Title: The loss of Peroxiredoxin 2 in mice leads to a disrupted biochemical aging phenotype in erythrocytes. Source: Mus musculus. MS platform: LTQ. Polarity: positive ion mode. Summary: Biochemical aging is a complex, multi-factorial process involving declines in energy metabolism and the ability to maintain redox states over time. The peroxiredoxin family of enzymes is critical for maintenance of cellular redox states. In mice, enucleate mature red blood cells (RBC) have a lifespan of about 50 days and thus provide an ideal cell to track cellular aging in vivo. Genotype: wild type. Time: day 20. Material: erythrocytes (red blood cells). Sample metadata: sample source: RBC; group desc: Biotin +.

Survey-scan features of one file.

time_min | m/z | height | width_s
6.43 | 430.4 | 8.6e3 | 3
6.44 | 375.3 | 3.2e4 | 15
6.44 | 406.2 | 6.9e3 | 6
6.45 | 339.9 | 9.1e3 | 3
6.45 | 349.6 | 6.4e3 | 2
6.46 | 138.2 | 2.0e4 | 26
6.46 | 410.7 | 1.7e4 | 7
6.46 | 282.0 | 1.3e4 | 7
6.46 | 431.4 | 7.6e3 | 5
6.46 | 183.1 | 4.9e4 | 23
6.46 | 145.1 | 3.6e4 | 32
6.46 | 211.0 | 3.4e4 | 26
6.46 | 143.2 | 3.0e4 | 31
6.46 | 418.5 | 1.2e4 | 2
6.46 | 412.7 | 1.2e4 | 3
6.46 | 353.1 | 7.9e3 | 5
6.47 | 148.2 | 5.3e4 | 32
6.47 | 127.2 | 3.7e4 | 22
6.47 | 137.1 | 3.1e4 | 35
6.47 | 159.1 | 2.6e4 | 34
6.47 | 115.2 | 1.9e4 | 38
6.47 | 118.2 | 1.7e4 | 32
6.47 | 132.2 | 1.7e4 | 26
6.47 | 388.8 | 8.9e3 | 3
6.47 | 126.2 | 8.8e3 | 13
6.48 | 104.2 | 1.9e4 | 35
6.48 | 142.2 | 1.2e4 | 22
6.48 | 404.1 | 9.3e3 | 4
6.48 | 259.9 | 4.0e4 | 19
6.48 | 120.2 | 1.3e4 | 29
6.48 | 361.1 | 6.6e3 | 4
6.50 | 329.1 | 1.2e4 | 11
6.52 | 217.1 | 3.7e4 | 39
6.52 | 415.6 | 6.8e3 | 3
6.52 | 408.2 | 7.3e3 | 7
6.54 | 131.2 | 3.0e4 | 32
6.54 | 133.1 | 2.3e4 | 33
6.54 | 156.2 | 1.6e4 | 37
6.56 | 294.2 | 7.5e3 | 6
6.57 | 368.7 | 1.2e4 | 4
6.57 | 413.4 | 6.9e3 | 2
6.57 | 122.2 | 1.0e4 | 17
6.57 | 374.2 | 6.5e3 | 5
6.58 | 353.7 | 9.5e3 | 3
6.60 | 326.6 | 8.4e3 | 3
6.63 | 117.1 | 1.6e4 | 36
6.67 | 327.1 | 8.8e3 | 4
6.67 | 261.1 | 7.7e3 | 6
6.69 | 390.4 | 6.4e3 | 4
6.70 | 394.4 | 1.8e4 | 8
6.73 | 338.2 | 6.7e3 | 6
6.76 | 312.3 | 8.2e3 | 5
6.79 | 410.9 | 6.8e3 | 3
6.85 | 336.2 | 8.6e3 | 3
6.88 | 394.4 | 1.3e4 | 8
6.99 | 394.4 | 1.3e4 | 3
7.01 | 336.9 | 9.6e3 | 6
7.11 | 329.2 | 6.6e3 | 14
7.39 | 394.4 | 1.3e4 | 5
7.40 | 329.3 | 8.6e3 | 7
